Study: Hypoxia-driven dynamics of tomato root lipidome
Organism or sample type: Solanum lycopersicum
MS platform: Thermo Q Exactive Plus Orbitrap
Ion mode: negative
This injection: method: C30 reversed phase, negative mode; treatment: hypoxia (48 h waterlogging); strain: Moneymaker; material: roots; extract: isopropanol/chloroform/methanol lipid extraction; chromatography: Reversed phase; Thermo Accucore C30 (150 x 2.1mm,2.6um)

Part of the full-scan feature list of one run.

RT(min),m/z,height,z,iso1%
1.74,363.2181,6.9e4,-,-
1.76,222.8779,9.1e4,-,-
1.76,150.9334,6.2e4,-,-
1.79,299.1501,3.5e5,1,21
1.79,199.0970,3.2e5,-,-
1.79,160.9345,2.8e5,-,-
1.79,144.0655,1.9e5,-,-
1.79,196.9212,1.6e5,-,-
1.79,115.9235,1.5e5,-,-
1.79,213.1127,1.2e5,-,-
1.79,116.9237,1.2e5,-,-
1.79,112.9977,1.1e5,-,-
1.79,217.1078,1.0e5,-,-
1.79,144.9282,9.8e4,-,-
1.79,159.9381,9.3e4,-,-
1.79,147.0440,9.0e4,-,-
1.79,227.0922,7.8e4,-,-
1.79,149.0233,7.6e4,-,-
1.79,193.9309,7.5e4,-,-
1.79,183.0655,7.5e4,-,-
1.79,369.1728,7.2e4,-,-
1.79,193.0499,6.7e4,-,-
1.79,203.0919,6.6e4,-,-
1.79,158.9084,6.5e4,-,-
1.79,101.0230,6.4e4,-,-
1.79,179.0706,6.4e4,-,-
1.79,195.0656,6.1e4,-,-
1.79,125.0231,6.1e4,-,-
1.82,159.9779,5.7e5,-,-
1.82,146.9223,4.4e5,-,-
1.82,271.0646,2.7e5,-,-
1.82,291.1605,2.1e5,1,17
1.82,249.1495,1.9e5,-,-
1.82,115.9149,1.4e5,-,-
1.82,423.2757,1.1e5,-,-
1.82,144.9162,1.1e5,-,-
1.82,158.9676,1.1e5,-,-
1.82,178.9769,1.0e5,-,-
1.82,341.2336,9.2e4,-,-
1.82,440.1509,9.0e4,-,-
1.82,144.9791,7.1e4,-,-
1.82,159.0398,6.7e4,-,-
1.82,116.9684,6.1e4,-,-
1.84,291.2004,5.1e5,-,-
1.84,295.2280,5.0e5,1,23
1.84,130.9278,4.0e5,-,-
1.84,474.2627,3.5e5,-,-
1.84,147.9201,3.4e5,-,-
1.84,297.1709,2.7e5,1,21
1.84,316.0621,2.1e5,-,-
1.84,393.2499,1.6e5,1,21
1.84,194.9293,1.5e5,-,-
1.84,441.2529,1.4e5,1,33
1.84,116.9229,7.3e4,-,-
1.84,369.2648,5.9e4,-,-
1.84,483.2653,5.9e4,-,-
1.87,160.9174,2.7e5,-,-
1.87,351.0907,2.4e5,1,25
1.87,116.9309,8.6e4,-,-
1.87,375.1847,7.4e4,-,-
1.87,485.2791,6.2e4,-,-
1.90,339.2331,1.5e5,-,-
1.90,144.9167,1.0e5,-,-
1.90,116.9312,8.6e4,-,-
1.90,413.1909,6.9e4,-,-
1.90,595.2894,6.8e4,-,-
1.90,263.1654,6.1e4,-,-
1.92,315.1968,2.8e5,-,-
1.92,426.2653,2.2e5,-,-
1.92,472.2705,1.5e5,-,-
1.92,115.8793,9.3e4,-,-
1.92,183.0113,7.3e4,-,-
1.95,358.9765,2.7e5,1,19
1.95,115.9234,1.3e5,-,-
1.95,222.1576,1.3e5,-,-
1.95,362.9707,9.3e4,-,-
1.98,312.9711,1.3e5,-,-
1.98,314.9681,1.3e5,-,-
1.98,431.2203,6.8e4,-,-
1.98,235.1702,6.4e4,-,-
2.00,332.8267,8.0e4,-,-
2.03,559.3127,9.1e4,-,-
2.03,158.9825,6.2e4,-,-
2.06,373.1692,1.2e5,-,-
2.06,182.9878,1.1e5,-,-
2.11,295.1374,7.6e4,-,-
2.19,228.9938,7.9e4,-,-
2.22,351.1847,7.0e4,-,-
2.22,359.1536,6.2e4,-,-
2.27,144.9165,9.5e4,-,-
2.27,427.2682,8.5e4,-,-
2.30,100.9245,5.6e5,-,-
2.30,293.2124,5.3e5,1,19
2.30,146.9376,2.6e5,-,-
2.30,305.2158,2.3e5,1,25
2.30,438.1351,1.3e5,1,28
2.30,481.2575,1.1e5,-,-
2.30,144.9275,9.8e4,-,-
2.30,102.9401,6.4e4,-,-
2.32,526.3151,2.2e5,1,29
2.35,115.9235,1.4e5,-,-
2.35,116.9309,8.6e4,-,-
2.35,485.2792,7.6e4,-,-
2.35,441.1566,6.4e4,-,-
2.38,101.9400,4.3e5,-,-
2.38,438.2627,2.5e5,1,20
2.38,187.9259,1.4e5,-,-
2.38,174.9254,1.3e5,-,-
2.38,183.8971,7.3e4,-,-
2.38,191.9188,6.9e4,-,-
2.40,250.1448,6.1e5,1,16
2.40,193.9310,6.9e4,-,-
2.40,112.9975,6.5e4,-,-
2.43,116.9238,1.1e5,-,-
2.43,112.9810,8.9e4,-,-
2.43,101.9286,6.4e4,-,-
2.46,131.9144,4.5e5,1,12
2.46,136.8905,4.3e5,-,-
2.46,163.8964,2.9e5,-,-
2.46,179.8915,2.3e5,-,-
2.46,197.8073,2.1e5,-,-
2.46,135.8936,2.0e5,-,-
2.46,195.8102,1.6e5,-,-
2.46,388.2708,1.4e5,-,-
2.46,144.9282,1.2e5,-,-
2.46,115.8793,9.7e4,-,-
2.46,199.8044,9.7e4,-,-
2.46,165.8935,9.2e4,-,-
2.46,389.1796,9.0e4,-,-
2.46,207.8362,8.8e4,-,-
2.46,612.1267,8.5e4,-,-
2.46,215.8681,7.8e4,-,-
2.46,143.9357,7.8e4,-,-
2.46,132.8990,7.5e4,-,-
2.46,362.8755,7.4e4,-,-
2.46,137.8906,7.0e4,-,-
2.46,158.0813,6.9e4,-,-
2.46,181.8886,6.8e4,-,-
2.46,168.8352,6.8e4,-,-
2.46,162.8380,6.5e4,-,-
2.46,434.2394,6.3e4,-,-
2.46,172.8294,5.9e4,-,-
2.48,571.2890,3.7e5,1,24
2.48,119.9230,1.8e5,-,-
2.48,115.9152,1.4e5,-,-
2.48,293.8699,1.2e5,-,-
2.48,129.9352,1.1e5,-,-
2.48,205.8392,8.0e4,-,-
2.51,146.9302,1.4e5,-,-
2.51,119.9307,7.6e4,-,-
2.51,614.1243,7.4e4,-,-
2.51,223.0456,6.5e4,-,-
2.54,213.9182,1.2e5,-,-
2.54,115.8781,1.0e5,-,-
2.54,241.9134,1.0e5,-,-
2.54,188.1002,9.2e4,-,-
2.54,144.8646,7.9e4,-,-
2.54,122.0316,6.0e4,-,-
2.56,383.1866,2.7e5,1,23
2.56,269.2124,1.4e5,-,-
2.56,120.9213,5.9e4,-,-
2.59,144.9164,1.2e5,-,-
2.59,112.9978,7.2e4,-,-
2.59,551.2107,6.4e4,-,-
2.62,190.9205,2.4e5,-,-
2.62,580.2134,8.0e4,-,-
2.64,148.9379,1.2e5,-,-
2.64,158.9818,6.4e4,-,-
2.67,433.2361,2.5e5,-,-
2.67,596.2086,8.4e4,-,-
2.67,193.9308,7.5e4,-,-
2.67,505.3020,6.4e4,-,-
2.67,415.2241,6.4e4,-,-
2.70,565.2785,5.2e5,1,37
2.70,344.0933,3.4e5,1,22
2.70,146.9376,3.0e5,-,-
2.70,506.1612,2.7e5,1,29
2.70,299.0957,1.5e5,-,-
2.70,232.9313,1.2e5,-,-
2.70,187.9411,1.0e5,-,-
2.70,300.1037,6.7e4,-,-
2.78,115.9154,1.4e5,-,-
2.78,611.2679,1.3e5,1,52
2.80,483.2730,2.4e5,1,27
2.80,319.2313,1.2e5,-,-
2.86,339.2001,5.5e5,1,25
2.86,337.2058,2.7e5,1,20
2.86,401.2004,7.2e4,-,-
2.88,461.1641,1.3e5,-,-
2.88,193.9308,7.6e4,-,-
2.88,480.3091,6.4e4,-,-
2.91,158.9675,6.6e4,-,-
2.91,666.0598,6.3e4,1,39
2.94,421.2810,6.2e4,-,-
2.94,490.1665,5.9e4,-,-
2.99,585.3047,1.4e5,1,29
2.99,407.2441,9.8e4,1,29
3.01,112.9800,1.1e5,-,-
3.04,115.9147,1.3e5,-,-
3.04,473.2827,1.1e5,-,-
3.04,699.3813,8.3e4,-,-
3.07,144.9279,9.6e4,-,-
3.09,566.3465,3.0e5,1,32
3.12,147.9260,6.4e4,-,-
3.12,158.9821,6.0e4,-,-
3.15,115.9609,9.6e4,-,-
3.15,513.3320,6.1e4,-,-
3.17,436.1198,2.1e5,1,27
3.17,115.9149,1.7e5,-,-
3.20,291.1969,1.1e5,-,-
3.20,428.1298,9.9e4,-,-
3.20,299.2018,9.5e4,-,-
3.20,112.9804,8.9e4,-,-
3.20,391.1223,8.6e4,-,-
3.23,146.9266,2.3e5,-,-
3.23,478.2940,1.7e5,-,-
3.23,381.2318,1.4e5,-,-
3.23,399.1269,8.6e4,-,-
3.25,101.9227,1.9e5,-,-
3.25,115.9153,1.4e5,-,-
3.25,144.9164,1.2e5,-,-
3.28,115.9600,1.1e5,-,-
3.28,144.9282,1.1e5,-,-
3.28,144.9796,8.2e4,-,-
3.28,116.9685,6.0e4,-,-
3.31,257.2123,1.2e5,-,-
3.31,115.9250,6.7e4,-,-
3.33,572.3843,2.3e5,-,-
3.33,432.2969,1.1e5,1,36
3.36,444.1247,2.6e5,1,33
3.36,368.2808,7.5e4,1,30
3.41,115.8783,1.1e5,-,-
3.41,193.9308,7.9e4,-,-
3.41,144.8651,7.0e4,-,-
3.44,163.9209,7.9e4,-,-
3.47,100.9246,5.6e5,-,-
3.47,425.2583,1.0e5,-,-
3.49,484.3318,4.2e5,-,-
3.49,115.9152,1.5e5,-,-
3.49,371.8860,9.4e4,-,-
3.49,479.2978,7.1e4,-,-
3.49,634.2678,6.2e4,-,-
3.52,135.8937,2.0e5,-,-
3.52,188.1003,5.9e4,-,-
3.55,130.9278,3.7e5,-,-
3.55,257.9086,3.4e5,-,-
3.55,213.9103,1.9e5,-,-
3.55,409.2364,1.8e5,1,19
3.55,277.8748,7.7e4,-,-
3.55,181.8887,7.2e4,-,-
3.55,132.9149,7.1e4,-,-
3.57,213.9183,1.5e5,-,-
3.57,469.2843,7.8e4,-,-
3.57,214.9088,7.6e4,-,-
3.57,215.1287,6.5e4,-,-
3.57,147.0653,5.9e4,-,-
3.60,293.8700,1.8e5,-,-
3.60,179.8915,1.6e5,-,-
3.60,219.1840,1.5e5,-,-
3.60,557.3587,1.2e5,1,22
3.60,524.2997,1.2e5,-,-
3.60,195.8103,7.2e4,-,-
3.63,163.8964,1.7e5,-,-
3.63,210.9160,1.1e5,-,-
3.63,197.8073,9.5e4,-,-
3.63,115.9405,6.8e4,-,-
3.63,112.9978,6.6e4,-,-
3.63,435.2520,6.6e4,-,-
3.63,135.9014,6.6e4,-,-
3.65,219.1863,3.5e5,-,-
3.65,219.0701,1.7e5,1,17
3.65,241.9135,8.7e4,-,-
3.65,580.3625,8.3e4,-,-
3.65,295.8670,6.7e4,-,-
3.65,718.4307,6.6e4,-,-
3.71,304.8986,2.7e5,-,-
3.71,244.8486,1.4e5,-,-
3.71,119.9307,9.0e4,-,-
3.73,144.9795,7.7e4,-,-
3.78,299.7765,7.9e4,1,32
3.78,305.8969,6.7e4,-,-
3.80,115.9148,1.4e5,-,-
3.80,144.9165,1.2e5,-,-
3.80,215.8456,1.1e5,-,-
3.80,144.9278,1.0e5,-,-
3.80,415.8815,8.0e4,-,-
3.83,417.8760,3.9e5,1,38
3.83,197.8560,1.4e5,-,-
3.83,301.9042,1.2e5,-,-
3.83,287.9038,1.2e5,-,-
3.83,116.9320,7.9e4,-,-
3.85,145.9256,2.4e5,-,-
3.85,115.9600,1.2e5,-,-
3.85,193.9309,7.5e4,-,-
3.85,116.9688,6.7e4,-,-
3.85,132.9274,5.9e4,-,-
3.88,115.9236,1.7e5,-,-
3.91,115.9227,1.3e5,-,-
3.91,144.9281,1.2e5,-,-
3.91,553.1140,7.3e4,-,-
3.93,130.9277,4.0e5,-,-
3.93,419.8757,6.7e4,-,-
3.93,111.0074,6.6e4,-,-
3.96,115.9153,1.6e5,-,-
3.98,144.9166,1.2e5,-,-
4.04,112.9444,8.6e4,-,-
4.06,112.9801,1.1e5,-,-
4.09,339.2330,4.0e5,1,20
4.09,158.9812,2.0e5,-,-
4.09,420.1458,1.9e5,-,-
4.09,159.0399,1.2e5,-,-
4.09,248.9603,1.2e5,-,-
4.09,158.9797,6.8e4,-,-
4.12,112.9883,1.4e5,-,-
4.17,393.1377,5.6e5,1,23
4.20,339.2178,1.3e5,1,23
4.20,552.1126,1.3e5,-,-
4.22,147.9201,3.4e5,-,-
4.22,158.9102,9.3e4,-,-
4.22,112.9455,8.9e4,-,-
4.22,835.4337,6.3e4,-,-
4.25,148.9380,1.3e5,-,-
4.25,158.9083,1.1e5,-,-
4.25,423.2520,6.5e4,-,-
4.30,375.1483,1.5e5,-,-
4.30,425.1477,1.0e5,-,-
4.33,536.1176,4.2e5,1,42
4.33,323.2229,3.4e5,1,20
4.33,654.3596,1.6e5,1,56
4.33,406.1455,1.5e5,1,29
4.33,159.0411,9.8e4,-,-
4.33,113.0241,7.1e4,-,-
4.33,396.1410,6.4e4,-,-
4.36,160.9783,3.5e5,-,-
4.36,158.9675,1.8e5,-,-
4.36,370.1455,1.3e5,-,-
4.36,112.9803,1.2e5,-,-
4.36,383.2594,8.0e4,-,-
4.36,412.1116,7.2e4,-,-
4.36,157.9834,6.4e4,-,-
4.38,317.2334,1.8e5,1,21
4.38,158.9817,1.4e5,-,-
4.41,113.0232,1.4e5,-,-
4.41,159.0391,8.4e4,-,-
4.41,515.3913,5.9e4,-,-
4.46,100.9245,5.2e5,-,-
4.46,144.9282,1.1e5,-,-
4.46,115.9594,9.9e4,-,-
4.52,115.8781,1.0e5,-,-
4.54,144.8649,6.6e4,-,-
4.56,114.9327,5.9e5,-,-
4.56,307.1723,6.1e4,-,-
4.59,560.1175,6.4e4,-,-
4.61,372.1247,3.7e5,1,24
4.61,737.3967,2.4e5,1,46
4.61,193.9309,6.3e4,-,-
4.64,100.9245,5.3e5,-,-
4.64,401.1426,2.2e5,1,26
4.64,327.1270,1.9e5,-,-
4.64,115.9236,1.6e5,-,-
4.68,115.9155,1.5e5,-,-
4.68,347.2229,6.7e4,1,35
4.71,446.1403,4.3e5,1,33
4.74,158.9675,9.0e4,-,-
4.79,115.9154,1.3e5,-,-
4.81,130.9277,3.6e5,-,-
4.81,297.2436,1.4e5,1,30
4.81,415.8814,7.9e4,-,-
4.85,115.9605,1.2e5,-,-
4.85,949.5835,9.3e4,1,67
4.85,144.9797,7.0e4,-,-
4.89,244.8486,1.2e5,-,-
4.92,100.9245,5.8e5,-,-
4.92,568.3621,3.4e5,1,29
4.92,299.7764,9.3e4,-,-
4.94,257.9085,1.9e5,-,-
4.94,287.9037,8.2e4,-,-
4.97,158.9674,6.6e4,-,-
5.00,353.1428,1.2e5,-,-
5.00,213.9181,9.4e4,-,-
5.00,293.8699,8.8e4,1,27
5.03,398.1403,1.9e5,1,27
5.03,179.8915,6.0e4,-,-
5.05,417.8759,3.9e5,1,45
5.05,115.9153,1.6e5,-,-
5.05,210.9159,1.0e5,-,-
5.05,201.8489,6.9e4,-,-
5.08,144.8657,6.8e4,-,-
5.10,115.9405,7.6e4,-,-
5.10,119.9307,7.1e4,-,-
5.10,305.8967,6.4e4,-,-
5.13,480.3096,3.8e5,1,33
5.13,301.9041,1.3e5,-,-
5.16,285.2437,2.6e5,1,17
5.16,144.9176,9.4e4,-,-
5.18,116.9237,1.3e5,-,-
5.18,144.9165,1.1e5,-,-
5.21,386.1405,3.6e5,1,26
5.23,448.1561,2.1e5,1,29
5.23,112.9802,1.1e5,-,-
